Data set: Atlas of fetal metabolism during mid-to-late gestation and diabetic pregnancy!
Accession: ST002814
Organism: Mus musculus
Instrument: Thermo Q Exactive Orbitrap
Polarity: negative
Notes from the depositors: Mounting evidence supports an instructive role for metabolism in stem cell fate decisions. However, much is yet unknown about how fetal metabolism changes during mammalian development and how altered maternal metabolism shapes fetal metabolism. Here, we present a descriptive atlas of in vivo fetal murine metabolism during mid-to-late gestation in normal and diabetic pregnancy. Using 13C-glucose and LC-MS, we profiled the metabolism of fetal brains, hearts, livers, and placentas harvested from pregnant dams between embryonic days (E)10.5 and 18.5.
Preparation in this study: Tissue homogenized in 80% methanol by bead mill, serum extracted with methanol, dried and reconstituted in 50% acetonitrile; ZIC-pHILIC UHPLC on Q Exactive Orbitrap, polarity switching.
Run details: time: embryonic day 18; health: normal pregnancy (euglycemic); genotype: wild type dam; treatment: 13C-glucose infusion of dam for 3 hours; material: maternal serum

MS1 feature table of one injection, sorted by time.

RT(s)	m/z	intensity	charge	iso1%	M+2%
665	184.9682	2.0e4	-	-	-
665	354.9412	1.7e4	-	-	-
665	336.8765	1.5e4	-	-	-
665	273.0132	1.3e4	-	-	-
668	96.0075	3.5e4	-	-	-
668	273.0220	1.3e4	-	-	-
672	187.1190	2.0e4	-	-	-
675	101.0592	3.8e5	-	-	-
675	183.0299	1.1e5	-	-	-
675	216.9174	8.9e4	-	-	-
675	184.9330	4.1e4	-	-	-
675	174.9071	1.5e4	-	-	-
679	118.9404	2.1e5	-	-	-
679	182.9874	9.9e4	-	-	-
679	159.1123	8.8e4	-	-	-
679	386.0321	2.9e4	-	-	-
679	224.9050	2.5e4	-	-	-
679	243.0950	2.2e4	-	-	-
679	238.8903	1.9e4	-	-	-
679	279.0621	1.9e4	-	-	-
679	336.8672	1.7e4	-	-	-
679	136.9510	1.6e4	-	-	-
682	158.9329	7.0e4	-	-	-
682	94.9914	5.3e4	-	-	-
682	182.9955	4.0e4	-	-	-
682	279.0715	3.9e4	-	-	-
682	238.8996	3.4e4	-	-	-
682	199.1048	3.0e4	-	-	-
682	265.0773	1.5e4	-	-	-
682	301.0439	1.4e4	-	-	-
682	301.0534	1.4e4	-	-	-
682	218.9430	1.3e4	-	-	-
686	162.8918	2.7e4	-	-	-
686	237.8698	2.4e4	-	-	-
686	160.8910	2.3e4	-	-	-
686	238.8688	2.2e4	-	-	-
686	159.8924	2.0e4	-	-	-
686	236.9107	1.8e4	-	-	-
686	156.8934	1.6e4	-	-	-
689	240.8696	2.9e4	-	-	-
689	248.0224	2.3e4	-	-	-
689	234.8709	2.0e4	-	-	-
689	242.8716	1.5e4	-	-	-
696	174.9455	1.0e5	-	-	-
696	196.9274	4.1e4	-	-	-
696	182.9461	3.0e4	-	-	-
696	286.0120	2.8e4	-	-	-
696	180.9508	2.6e4	-	-	-
696	272.0177	1.9e4	-	-	-
696	238.9092	1.5e4	-	-	-
700	158.9424	1.0e5	-	-	-
700	182.9559	9.8e4	-	-	-
700	182.9544	9.6e4	-	-	-
700	118.9499	9.5e4	-	-	-
700	224.9144	5.9e4	-	-	-
700	228.9306	5.8e4	-	-	-
700	136.9605	5.2e4	-	-	-
700	206.9486	5.0e4	-	-	-
700	134.9715	3.3e4	-	-	-
700	236.9202	2.5e4	-	-	-
700	290.0282	2.4e4	-	-	-
700	214.9383	2.2e4	-	-	-
700	244.9047	2.1e4	-	-	-
700	174.9163	2.1e4	-	-	-
700	264.9072	2.0e4	-	-	-
700	358.8780	1.9e4	-	-	-
700	312.0099	1.9e4	-	-	-
700	300.9016	1.6e4	-	-	-
700	260.8912	1.5e4	-	-	-
700	162.9591	1.4e4	-	-	-
700	240.8886	1.4e4	-	-	-
700	134.9238	1.4e4	-	-	-
700	274.9053	1.4e4	-	-	-
703	188.9379	1.3e5	-	-	-
703	204.9118	5.9e4	-	-	-
703	250.9467	4.9e4	-	-	-
703	320.8942	4.0e4	-	-	-
703	254.9181	2.0e4	-	-	-
703	260.9279	1.7e4	-	-	-
703	294.9033	1.6e4	-	-	-
703	360.8676	1.4e4	-	-	-
703	258.9024	1.3e4	-	-	-
703	234.9313	1.3e4	-	-	-
707	94.9914	7.1e4	-	-	-
707	182.9300	4.8e4	-	-	-
707	153.0653	3.4e4	-	-	-
707	184.8944	3.1e4	-	-	-
707	392.8618	1.3e4	-	-	-
711	327.0302	2.9e4	-	-	-
711	357.0258	2.8e4	-	-	-
711	323.1447	1.9e4	-	-	-
711	198.9162	1.7e4	-	-	-
711	365.0148	1.3e4	-	-	-
714	287.0380	7.9e4	-	-	-
714	356.8967	3.0e4	-	-	-
714	176.9345	2.5e4	-	-	-
714	246.9907	2.5e4	-	-	-
714	381.0877	2.3e4	-	-	-
714	374.1328	1.6e4	-	-	-
714	254.9121	1.5e4	-	-	-
717	251.0615	1.7e5	1	9	-
717	291.0542	9.9e4	-	-	-
717	145.0512	8.4e4	-	-	-
717	308.0563	6.8e4	-	-	-
717	194.9449	4.8e4	-	-	-
717	343.0330	4.3e4	-	-	-
717	201.0633	3.2e4	-	-	-
717	476.1432	3.1e4	-	-	-
717	455.1254	3.1e4	-	-	-
717	397.0390	2.4e4	-	-	-
717	305.0616	2.3e4	-	-	-
717	524.9833	2.3e4	-	-	-
717	145.0737	2.3e4	-	-	-
717	359.1059	2.0e4	-	-	-
717	145.0841	1.8e4	-	-	-
717	230.0749	1.7e4	-	-	-
717	135.9435	1.7e4	-	-	-
717	188.0917	1.6e4	-	-	-
717	553.1014	1.5e4	-	-	-
717	329.0368	1.3e4	-	-	-
721	237.1233	3.4e5	1	14	-
721	229.0794	3.0e5	1	7	-
721	169.0968	2.5e5	1	8	-
721	353.1769	1.8e5	1	11	-
721	433.1431	1.6e5	1	11	-
721	291.2029	1.2e5	1	15	-
721	269.0722	1.1e5	1	9	-
721	243.0741	1.0e5	-	-	-
721	182.9875	1.0e5	-	-	-
721	419.1484	9.0e4	1	20	-
721	216.9270	7.7e4	-	-	-
721	397.1665	7.7e4	1	16	-
721	334.1405	6.9e4	1	15	-
721	306.0755	6.9e4	-	-	-
721	481.2712	6.4e4	1	21	-
721	117.9271	6.1e4	-	-	-
721	281.0299	5.7e4	-	-	-
721	356.1848	5.5e4	-	-	-
721	245.0534	5.4e4	-	-	-
721	427.0067	5.4e4	-	-	-
721	267.0357	5.4e4	-	-	-
721	385.0148	5.0e4	-	-	-
721	329.1584	4.8e4	-	-	-
721	423.0357	4.8e4	-	-	-
721	447.0062	4.3e4	-	-	-
721	199.0685	4.1e4	-	-	-
721	154.0605	4.0e4	-	-	-
721	293.1749	3.3e4	-	-	-
721	449.1173	3.3e4	-	-	-
721	413.1396	3.1e4	-	-	-
721	601.2299	3.0e4	-	-	-
721	165.0628	2.9e4	-	-	-
721	191.0899	2.9e4	-	-	-
721	445.0173	2.8e4	-	-	-
721	435.1222	2.7e4	-	-	-
721	327.0484	2.7e4	-	-	-
721	479.2762	2.7e4	-	-	-
721	521.2632	2.7e4	-	-	-
721	191.0273	2.5e4	-	-	-
721	369.1509	2.2e4	-	-	-
721	591.1225	2.2e4	-	-	-
721	381.2016	2.0e4	-	-	-
721	351.0186	2.0e4	-	-	-
721	143.0809	2.0e4	-	-	-
721	325.1607	2.0e4	-	-	-
721	196.8932	1.9e4	-	-	-
721	417.1531	1.8e4	-	-	-
721	338.8854	1.8e4	-	-	-
721	285.0150	1.7e4	-	-	-
721	344.0620	1.6e4	-	-	-
721	192.9102	1.6e4	-	-	-
721	195.0499	1.6e4	-	-	-
721	159.0649	1.5e4	-	-	-
721	535.1259	1.5e4	-	-	-
721	276.8939	1.4e4	-	-	-
721	429.1585	1.4e4	-	-	-
721	251.9618	1.4e4	-	-	-
721	587.2349	1.4e4	-	-	-
721	341.0439	1.4e4	-	-	-
721	511.1195	1.4e4	-	-	-
721	138.9089	1.3e4	-	-	-
721	196.9019	1.3e4	-	-	-
724	241.0851	1.2e5	-	-	-
724	145.0492	8.3e4	-	-	-
724	145.1420	7.7e4	-	-	-
724	145.0905	7.5e4	-	-	-
724	146.0938	7.1e4	-	-	-
724	345.0584	6.9e4	-	-	-
724	239.1390	5.7e4	-	-	-
724	351.1816	5.4e4	-	-	-
724	278.9196	4.4e4	-	-	-
724	138.9860	4.2e4	-	-	-
724	115.9191	3.8e4	-	-	-
724	118.0494	3.3e4	-	-	-
724	120.0109	3.2e4	-	-	-
724	245.0225	3.2e4	-	-	-
724	145.0889	2.4e4	-	-	-
724	457.0182	2.2e4	-	-	-
724	181.0577	2.2e4	-	-	-
724	301.0642	2.1e4	-	-	-
